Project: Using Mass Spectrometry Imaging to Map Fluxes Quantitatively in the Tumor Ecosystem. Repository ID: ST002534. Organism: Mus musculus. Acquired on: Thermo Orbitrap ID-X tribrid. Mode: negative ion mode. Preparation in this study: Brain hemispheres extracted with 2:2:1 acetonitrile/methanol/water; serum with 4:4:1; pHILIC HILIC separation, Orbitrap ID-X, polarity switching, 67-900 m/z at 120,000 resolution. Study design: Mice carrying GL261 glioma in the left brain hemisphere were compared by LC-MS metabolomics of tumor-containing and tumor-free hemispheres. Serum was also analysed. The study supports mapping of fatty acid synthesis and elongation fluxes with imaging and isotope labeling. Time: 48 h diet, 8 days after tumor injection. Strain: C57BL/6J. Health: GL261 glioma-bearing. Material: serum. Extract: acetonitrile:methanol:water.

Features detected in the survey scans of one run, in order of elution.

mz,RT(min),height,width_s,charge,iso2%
138.936,8.47,9.6e3,72,-,-
96.970,8.47,8.8e3,64,-,-
625.859,8.47,8.1e3,15,-,-
713.842,8.47,7.5e3,50,-,-
731.878,8.47,7.4e3,55,-,-
790.833,8.47,6.5e3,31,-,-
274.882,8.47,5.8e3,13,-,-
878.815,8.47,5.7e3,22,-,-
831.833,8.47,5.2e3,51,-,-
825.770,8.47,5.1e3,9,-,-
537.875,8.47,4.5e3,17,-,-
101.025,8.47,4.4e3,46,-,-
174.968,8.47,4.3e3,17,-,-
215.937,8.47,4.2e3,19,-,-
889.806,8.47,3.4e3,22,-,-
751.837,8.47,3.3e3,11,-,-
890.789,8.47,3.2e3,19,-,-
358.907,8.47,3.1e3,17,-,-
238.929,8.47,2.8e3,9,-,-
68.996,8.47,2.6e3,22,-,-
726.797,8.50,4.0e4,64,-,-
214.939,8.50,1.4e4,85,-,-
111.009,8.50,8.1e3,9,-,-
643.895,8.50,6.1e3,59,-,-
814.779,8.50,4.7e3,31,-,-
819.860,8.50,4.1e3,51,-,-
173.425,8.50,3.5e3,13,-,-
899.303,8.50,3.1e3,9,-,-
887.328,8.50,3.0e3,9,-,-
714.825,8.54,1.2e4,42,-,-
112.013,8.54,1.0e4,20,-,-
802.806,8.54,8.6e3,28,-,-
174.950,8.54,6.8e3,11,-,-
158.952,8.54,5.7e3,37,-,-
627.343,8.54,2.8e3,55,2,-
200.955,8.54,2.7e3,24,-,-
174.974,8.54,2.5e3,44,-,-
191.016,8.57,2.3e4,13,-,-
288.988,8.57,1.8e4,20,-,-
85.030,8.57,8.6e3,17,-,-
191.014,8.57,6.8e3,13,-,-
289.991,8.57,6.7e3,20,-,-
614.869,8.57,4.0e3,26,-,-
191.030,8.57,3.8e3,11,-,-
366.985,8.61,3.7e4,13,1,19
156.944,8.61,2.1e4,11,-,-
113.016,8.61,1.2e4,9,-,-
191.027,8.61,1.1e4,11,1,-
175.962,8.61,1.1e4,35,-,-
87.009,8.61,1.0e4,17,-,-
542.949,8.61,9.1e3,11,-,-
192.019,8.61,8.2e3,11,-,-
543.953,8.61,5.6e3,11,-,-
197.040,8.61,4.5e3,13,-,-
129.020,8.61,2.9e3,17,-,-
231.000,8.61,2.5e3,9,-,-
112.013,8.65,6.6e4,11,1,5
87.009,8.65,1.5e4,13,-,-
123.903,8.65,1.1e4,28,-,-
173.009,8.65,7.6e3,15,-,-
129.019,8.65,7.0e3,11,-,-
85.030,8.65,6.4e3,15,-,-
147.030,8.65,4.5e3,13,-,-
388.967,8.65,3.7e3,9,-,-
564.932,8.65,3.4e3,11,-,-
388.954,8.65,3.3e3,11,-,-
255.244,8.65,3.2e3,22,-,-
175.031,8.65,3.1e3,39,-,-
92.036,8.65,2.9e3,13,-,-
212.989,8.65,2.6e3,9,-,-
86.033,8.65,2.6e3,11,-,-
176.963,8.68,9.2e3,37,-,-
638.815,8.68,6.9e3,48,-,-
290.994,8.68,5.2e3,15,-,-
626.842,8.72,1.7e4,48,-,-
83.026,8.72,3.3e3,22,-,-
551.833,8.72,2.9e3,48,-,-
842.823,8.72,2.6e3,61,-,-
174.884,8.72,2.5e3,74,-,-
812.813,8.72,2.5e3,53,-,-
279.236,8.76,5.1e3,43,-,-
257.242,8.76,3.0e3,15,-,-
755.824,8.76,2.7e3,59,-,-
801.823,8.79,4.7e3,57,-,-
843.805,8.79,2.7e3,51,-,-
107.935,8.79,2.5e3,51,-,-
194.928,8.83,5.2e4,40,-,-
350.935,8.83,6.9e3,44,-,-
448.900,8.83,4.0e3,35,-,-
162.894,8.83,2.8e3,20,-,-
550.832,8.87,3.2e4,130,-,-
725.814,8.87,8.5e3,55,-,-
272.933,8.87,6.9e3,153,-,-
743.851,8.87,6.5e3,59,-,-
238.928,8.87,3.0e3,11,-,-
715.325,8.87,2.8e3,35,-,-
526.906,8.87,2.7e3,33,-,-
754.841,8.90,3.5e3,33,-,-
78.961,8.94,1.9e4,22,-,-
281.251,8.94,9.0e3,53,-,-
813.797,8.94,5.3e3,55,-,-
549.850,8.98,1.6e4,153,-,-
173.009,8.98,1.2e4,11,1,20
105.937,8.98,6.2e3,9,-,-
111.010,8.98,6.0e3,11,-,-
173.011,8.98,5.7e3,18,-,-
352.900,8.98,5.0e3,86,-,-
528.866,8.98,4.0e3,40,-,-
727.798,8.98,4.0e3,66,-,-
174.013,8.98,3.5e3,9,-,-
174.953,9.01,3.2e4,42,-,-
760.904,9.01,1.0e4,134,-,-
637.833,9.05,9.0e3,99,-,-
350.910,9.05,8.1e3,75,-,-
537.876,9.05,5.3e3,18,-,-
255.226,9.05,4.4e3,35,-,-
649.806,9.05,3.8e3,40,-,-
737.788,9.05,3.7e3,42,-,-
561.823,9.05,3.4e3,35,-,-
736.805,9.05,3.1e3,51,-,-
667.841,9.05,2.6e3,53,-,-
311.171,9.05,2.5e3,16,-,-
655.869,9.09,6.7e3,88,-,-
176.936,9.09,6.7e3,128,-,-
450.876,9.09,6.5e3,85,-,-
616.762,9.09,5.9e3,16,-,-
610.799,9.09,4.6e3,72,-,-
754.841,9.09,4.5e3,40,-,-
217.893,9.09,3.7e3,11,-,-
678.832,9.09,2.6e3,124,-,-
306.876,9.09,2.5e3,11,-,-
116.940,9.09,2.5e3,130,-,-
392.878,9.12,6.8e4,188,1,-
612.760,9.12,1.8e4,13,1,40
305.876,9.12,5.5e3,16,-,-
452.845,9.12,4.1e3,150,-,-
471.855,9.12,4.1e3,44,-,-
305.878,9.12,3.4e3,18,-,-
203.937,9.12,3.1e3,42,-,-
393.878,9.12,2.6e3,33,-,-
256.905,9.16,7.4e3,37,-,-
296.883,9.16,4.3e3,31,-,-
272.936,9.16,3.9e3,37,-,-
83.026,9.16,3.5e3,24,-,-
549.873,9.16,3.0e3,20,-,-
194.937,9.16,2.6e3,59,-,-
432.867,9.16,2.5e3,37,-,-
174.962,9.20,3.9e4,40,-,-
156.950,9.20,3.6e4,31,-,-
78.960,9.20,1.8e4,9,-,-
89.026,9.20,7.5e3,9,-,-
350.935,9.20,6.9e3,26,-,-
567.885,9.20,4.0e3,104,-,-
374.867,9.24,1.1e4,177,-,-
256.902,9.24,7.1e3,26,-,-
748.778,9.24,5.8e3,128,-,-
326.348,9.24,5.4e3,35,-,-
325.851,9.24,3.3e3,20,-,-
207.014,9.24,2.6e3,24,-,-
326.846,9.27,2.9e4,31,2,-
334.835,9.27,4.6e3,26,-,-
315.861,9.27,3.9e3,42,-,-
254.982,9.27,3.1e3,11,-,-
327.346,9.31,7.3e3,24,2,-
325.848,9.31,5.8e3,35,2,-
414.828,9.31,3.2e3,46,2,-
85.030,9.31,2.6e3,9,-,-
78.961,9.35,1.8e4,20,-,-
94.982,9.35,5.1e3,9,-,-
279.236,9.35,4.5e3,42,-,-
112.988,9.35,3.4e3,15,-,-
174.962,9.38,2.9e4,31,-,-
156.954,9.38,4.6e3,9,-,-
394.838,9.38,4.3e3,108,-,-
311.353,9.38,2.7e3,82,-,-
434.818,9.38,2.7e3,75,-,-
629.987,9.42,9.8e3,22,-,-
351.315,9.42,4.1e3,62,-,-
235.923,9.42,3.4e3,282,-,-
651.969,9.42,2.9e3,20,-,-
625.777,9.42,2.9e3,15,-,-
616.771,9.42,2.7e3,26,-,-
334.838,9.42,2.5e3,20,-,-
174.953,9.45,2.5e4,31,-,-
454.022,9.45,6.0e3,17,-,-
805.951,9.45,4.5e3,22,-,-
294.890,9.45,4.4e3,159,-,-
827.933,9.45,3.7e3,17,-,-
476.004,9.45,3.1e3,22,-,-
123.903,9.49,7.7e3,20,-,-
653.932,9.49,3.6e3,22,-,-
87.009,9.49,3.4e3,46,-,-
93.010,9.49,3.3e3,22,-,-
176.938,9.53,3.6e3,70,-,-
88.041,9.53,2.9e3,26,-,-
196.939,9.56,1.0e5,77,-,-
255.227,9.60,4.0e3,44,-,-
482.845,9.60,3.3e3,155,-,-
274.882,9.63,3.0e4,86,1,-
91.031,9.63,1.7e4,70,-,-
